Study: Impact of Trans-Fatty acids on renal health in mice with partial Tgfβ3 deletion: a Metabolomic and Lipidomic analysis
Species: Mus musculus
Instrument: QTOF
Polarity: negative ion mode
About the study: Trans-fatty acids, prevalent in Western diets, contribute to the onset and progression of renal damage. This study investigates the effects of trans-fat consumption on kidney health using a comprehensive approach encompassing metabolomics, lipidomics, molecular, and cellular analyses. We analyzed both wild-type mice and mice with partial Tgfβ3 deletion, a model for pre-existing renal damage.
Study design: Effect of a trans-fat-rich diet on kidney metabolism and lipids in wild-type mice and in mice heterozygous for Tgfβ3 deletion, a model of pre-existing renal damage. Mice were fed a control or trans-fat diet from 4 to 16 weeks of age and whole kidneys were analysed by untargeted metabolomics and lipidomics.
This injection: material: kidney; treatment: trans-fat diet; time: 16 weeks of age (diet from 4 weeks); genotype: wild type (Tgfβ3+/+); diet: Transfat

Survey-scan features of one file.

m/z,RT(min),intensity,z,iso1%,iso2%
404.854,26.03,1.4e3,-,-,-
471.838,26.03,1.0e3,-,-,-
121.030,26.06,1.4e3,-,-,-
340.204,26.06,1.1e3,-,-,-
254.987,26.08,1.5e3,-,-,-
326.877,26.08,1.1e3,-,-,-
341.109,26.09,1.3e3,-,-,-
56.944,26.09,1.2e3,-,-,-
508.874,26.09,1.1e3,-,-,-
123.878,26.11,2.2e3,-,-,-
439.814,26.11,1.1e3,-,-,-
205.984,26.11,9.9e2,-,-,-
160.842,26.13,3.3e3,-,-,-
181.992,26.13,1.0e3,-,-,-
850.953,26.13,9.9e2,-,-,-
178.977,26.14,1.6e3,-,-,-
216.871,26.14,1.0e3,-,-,-
525.772,26.16,1.2e3,-,-,-
97.946,26.16,9.8e2,-,-,-
166.922,26.18,1.4e3,-,-,-
533.021,26.18,1.1e3,-,-,-
231.931,26.19,1.8e3,-,-,-
328.956,26.19,1.7e3,-,-,-
452.848,26.19,1.1e3,-,-,-
591.767,26.19,1.0e3,-,-,-
351.906,26.21,1.1e3,-,-,-
236.949,26.21,1.1e3,-,-,-
305.863,26.23,2.2e3,-,-,-
666.061,26.23,1.1e3,-,-,-
447.974,26.24,1.1e3,-,-,-
384.863,26.24,1.1e3,-,-,-
250.982,26.26,1.3e3,-,-,-
824.945,26.26,1.2e3,-,-,-
131.996,26.26,1.2e3,-,-,-
355.029,26.26,1.1e3,-,-,-
374.955,26.26,1.0e3,-,-,-
1049.933,26.26,1.0e3,-,-,-
548.800,26.28,1.1e3,-,-,-
181.926,26.28,1.1e3,-,-,-
203.890,26.28,1.1e3,-,-,-
296.991,26.28,1.0e3,-,-,-
219.951,26.29,1.6e3,-,-,-
134.988,26.29,1.3e3,-,-,-
217.952,26.29,1.0e3,-,-,-
480.814,26.31,1.3e3,-,-,-
157.931,26.31,1.2e3,-,-,-
552.793,26.31,9.8e2,-,-,-
128.899,26.33,1.1e3,-,-,-
421.840,26.34,1.8e3,-,-,-
392.883,26.34,1.2e3,-,-,-
474.192,26.34,1.2e3,-,-,-
303.914,26.34,1.1e3,-,-,-
278.906,26.34,1.1e3,-,-,-
788.947,26.34,1.1e3,-,-,-
712.958,26.34,1.0e3,-,-,-
544.818,26.36,1.1e3,-,-,-
122.895,26.36,1.0e3,-,-,-
94.917,26.38,3.1e3,-,-,-
233.929,26.38,1.1e3,-,-,-
676.967,26.38,9.9e2,-,-,-
246.935,26.38,9.7e2,-,-,-
290.932,26.39,1.2e3,-,-,-
266.151,26.39,1.2e3,-,-,-
390.875,26.41,1.4e3,-,-,-
147.893,26.41,1.1e3,-,-,-
344.861,26.41,1.0e3,-,-,-
724.951,26.41,9.7e2,-,-,-
800.955,26.43,1.3e3,-,-,-
626.968,26.43,1.1e3,-,-,-
291.884,26.44,1.2e3,-,-,-
562.971,26.44,9.6e2,-,-,-
440.886,26.46,1.4e3,-,-,-
393.172,26.46,1.0e3,-,-,-
326.877,26.48,1.1e3,-,-,-
612.966,26.48,1.1e3,-,-,-
219.951,26.49,1.5e3,-,-,-
740.079,26.49,1.1e3,-,-,-
660.818,26.49,1.0e3,-,-,-
206.942,26.51,1.8e3,-,-,-
321.892,26.51,1.4e3,-,-,-
330.896,26.51,1.4e3,-,-,-
106.926,26.51,9.8e2,-,-,-
162.839,26.54,3.2e3,-,-,-
744.777,26.54,1.0e3,-,-,-
340.984,26.54,9.7e2,-,-,-
239.947,26.56,1.3e3,-,-,-
828.094,26.58,1.0e3,-,-,-
152.899,26.61,1.7e3,-,-,-
295.990,26.61,1.2e3,-,-,-
398.883,26.61,1.2e3,-,-,-
460.000,26.61,1.0e3,-,-,-
256.935,26.61,1.0e3,-,-,-
525.771,26.61,9.9e2,-,-,-
255.009,26.61,9.8e2,-,-,-
355.028,26.63,1.1e3,-,-,-
294.883,26.63,1.1e3,-,-,-
94.981,26.63,1.0e3,-,-,-
236.948,26.63,1.0e3,-,-,-
56.944,26.64,1.2e3,-,-,-
536.812,26.64,1.1e3,-,-,-
